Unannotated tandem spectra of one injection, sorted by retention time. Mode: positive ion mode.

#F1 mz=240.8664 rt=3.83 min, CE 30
139.9148  100

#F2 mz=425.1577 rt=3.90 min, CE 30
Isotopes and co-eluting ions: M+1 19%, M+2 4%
425.1583  100 / 184.0735  2 / 263.0684  2 / 217.7468  1

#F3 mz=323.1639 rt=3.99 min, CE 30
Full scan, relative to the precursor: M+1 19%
84.0809  100 / 164.0741  60 / 323.1638  46

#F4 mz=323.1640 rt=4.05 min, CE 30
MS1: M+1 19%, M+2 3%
84.0809  100 / 164.0741  64 / 323.1638  51

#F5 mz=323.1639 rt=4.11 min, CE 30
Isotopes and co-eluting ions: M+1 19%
84.0809  100 / 164.0741  64 / 323.1637  51

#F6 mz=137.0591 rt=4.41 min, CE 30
120.0394  100 / 95.0435  35

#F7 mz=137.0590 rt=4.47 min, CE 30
120.0397  100 / 95.0435  31

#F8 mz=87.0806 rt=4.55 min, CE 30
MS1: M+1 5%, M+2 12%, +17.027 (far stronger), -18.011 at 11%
69.0700  100 / 87.0804  28

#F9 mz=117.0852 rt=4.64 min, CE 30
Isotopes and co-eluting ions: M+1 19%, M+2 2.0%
117.0851  100 / 89.0902  9 / 71.0492  4 / 107.1008  2 / 75.0633  1

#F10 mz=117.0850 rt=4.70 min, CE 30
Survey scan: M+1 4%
117.0851  100 / 89.0902  10 / 75.0634  2

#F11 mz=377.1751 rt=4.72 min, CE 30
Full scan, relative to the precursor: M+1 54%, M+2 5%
117.0851  100

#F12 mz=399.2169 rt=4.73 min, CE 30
117.0851  100 / 139.1312  6 / 138.1280  6 / 237.1169  6 / 93.0700  4 / 85.0285  4

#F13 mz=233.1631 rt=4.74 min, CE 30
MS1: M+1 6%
117.0851  100

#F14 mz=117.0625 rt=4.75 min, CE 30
89.0903  100 / 75.0634  17 / 107.1009  7

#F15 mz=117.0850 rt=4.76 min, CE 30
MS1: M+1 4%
117.0851  100 / 89.0901  9 / 75.0631  1 / 67.9340  1 / 85.0696  1

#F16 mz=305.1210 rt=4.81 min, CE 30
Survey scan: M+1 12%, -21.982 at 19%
305.1210  100 / 143.0682  1

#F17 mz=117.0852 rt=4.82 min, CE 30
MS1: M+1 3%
117.0852  100 / 89.0903  10 / 75.0634  1

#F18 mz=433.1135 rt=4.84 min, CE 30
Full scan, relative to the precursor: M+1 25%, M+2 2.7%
287.0551  100

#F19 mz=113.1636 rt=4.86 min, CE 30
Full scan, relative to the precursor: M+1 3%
70.0290  100 / 70.0652  91 / 67.0545  86 / 95.0490  78 / 96.0442  57 / 96.0085  45

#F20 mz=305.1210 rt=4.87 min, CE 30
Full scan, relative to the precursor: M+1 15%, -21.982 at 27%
305.1210  100 / 143.0682  2

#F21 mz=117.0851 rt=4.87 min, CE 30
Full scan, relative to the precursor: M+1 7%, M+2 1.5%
117.0852  100 / 89.0903  10 / 107.1007  1

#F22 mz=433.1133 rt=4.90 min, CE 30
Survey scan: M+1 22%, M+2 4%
287.0551  100

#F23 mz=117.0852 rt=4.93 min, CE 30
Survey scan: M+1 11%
117.0852  100 / 89.0902  9 / 107.1006  2 / 75.0634  1 / 59.0492  1

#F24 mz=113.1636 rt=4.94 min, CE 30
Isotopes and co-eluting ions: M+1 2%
96.0445  100 / 70.0654  88 / 70.0289  54

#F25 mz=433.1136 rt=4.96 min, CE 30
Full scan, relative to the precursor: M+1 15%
287.0553  100

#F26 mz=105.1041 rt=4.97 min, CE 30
61.0844  100 / 60.0811  71 / 59.0688  7 / 58.0654  6

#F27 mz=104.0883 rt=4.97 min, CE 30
60.0811  100 / 58.0655  8

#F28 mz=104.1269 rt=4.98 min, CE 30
60.0811  100 / 58.0654  8

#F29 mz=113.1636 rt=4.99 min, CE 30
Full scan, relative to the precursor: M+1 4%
113.1636  100 / 69.1374  25 / 66.1155  1

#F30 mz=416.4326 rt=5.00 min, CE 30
119.0858  100 / 120.0890  54 / 238.0620  28 / 87.2122  26 / 67.3256  25

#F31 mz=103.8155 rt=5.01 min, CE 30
60.0811  100 / 58.0655  8

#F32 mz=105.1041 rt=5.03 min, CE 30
61.0844  100 / 60.0811  73 / 59.0688  8 / 58.0654  6

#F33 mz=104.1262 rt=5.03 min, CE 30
60.0811  100 / 58.0654  9

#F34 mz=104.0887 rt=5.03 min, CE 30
60.0811  100 / 58.0654  9

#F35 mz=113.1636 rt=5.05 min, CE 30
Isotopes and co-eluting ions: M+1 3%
113.1636  100 / 69.1375  24 / 66.1156  1

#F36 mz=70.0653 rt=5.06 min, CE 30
70.0653  100 / 68.0497  2

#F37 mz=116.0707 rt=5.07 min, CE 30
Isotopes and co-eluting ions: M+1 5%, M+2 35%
70.0653  100 / 116.0707  27

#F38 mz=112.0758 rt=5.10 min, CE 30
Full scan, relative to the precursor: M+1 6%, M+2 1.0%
70.0653  100

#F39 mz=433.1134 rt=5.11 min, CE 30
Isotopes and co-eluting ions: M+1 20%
287.0552  100

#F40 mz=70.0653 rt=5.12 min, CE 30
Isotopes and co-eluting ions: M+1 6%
70.0653  100 / 68.0497  2

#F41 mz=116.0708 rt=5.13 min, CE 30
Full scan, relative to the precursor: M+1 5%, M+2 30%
70.0653  100 / 116.0708  27

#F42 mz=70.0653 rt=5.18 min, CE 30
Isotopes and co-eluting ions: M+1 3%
70.0653  100 / 68.0497  2

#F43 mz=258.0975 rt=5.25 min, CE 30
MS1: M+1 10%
96.0445  100

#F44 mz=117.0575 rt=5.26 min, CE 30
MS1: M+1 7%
117.0575  100 / 90.0465  7 / 66.0466  2 / 89.0387  1

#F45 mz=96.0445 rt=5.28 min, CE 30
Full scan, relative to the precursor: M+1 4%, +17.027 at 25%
96.0445  100 / 68.0497  4

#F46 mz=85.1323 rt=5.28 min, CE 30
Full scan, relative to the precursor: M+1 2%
57.0339  100 / 67.9732  8

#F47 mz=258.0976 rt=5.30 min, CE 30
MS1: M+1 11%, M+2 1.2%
96.0445  100

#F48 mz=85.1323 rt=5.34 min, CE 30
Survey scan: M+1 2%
68.1296  100 / 66.1155  52 / 85.1323  45

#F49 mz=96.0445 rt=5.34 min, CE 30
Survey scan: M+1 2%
96.0445  100 / 68.0497  4

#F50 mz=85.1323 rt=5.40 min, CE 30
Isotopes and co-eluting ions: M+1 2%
68.1296  100 / 66.1156  49 / 85.1323  45

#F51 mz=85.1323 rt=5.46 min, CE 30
57.0338  100 / 68.0494  13 / 55.0183  12

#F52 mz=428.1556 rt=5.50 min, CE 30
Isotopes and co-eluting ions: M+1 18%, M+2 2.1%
88.0758  100

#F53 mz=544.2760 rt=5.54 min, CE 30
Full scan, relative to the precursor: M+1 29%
88.0758  100

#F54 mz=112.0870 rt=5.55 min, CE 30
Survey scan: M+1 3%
70.0653  100

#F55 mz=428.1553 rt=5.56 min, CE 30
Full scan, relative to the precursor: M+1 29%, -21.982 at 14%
88.0758  100 / 179.1102  4

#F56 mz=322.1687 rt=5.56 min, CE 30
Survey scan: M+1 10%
88.0758  100 / 235.1002  8 / 189.0945  5

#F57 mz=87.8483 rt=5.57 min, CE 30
70.0653  100

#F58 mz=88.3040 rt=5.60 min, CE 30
70.0653  100

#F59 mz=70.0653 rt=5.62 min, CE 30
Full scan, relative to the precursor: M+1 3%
70.0653  100 / 68.0497  2

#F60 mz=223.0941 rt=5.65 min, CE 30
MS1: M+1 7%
112.0505  100

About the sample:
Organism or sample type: Arabidopsis thaliana
Acquired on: Thermo Q Exactive HF hybrid Orbitrap
Material: plant tissue
Method: HILIC amide, positive mode
Dataset: Arabidopsis Nit1 knockout metabolomics
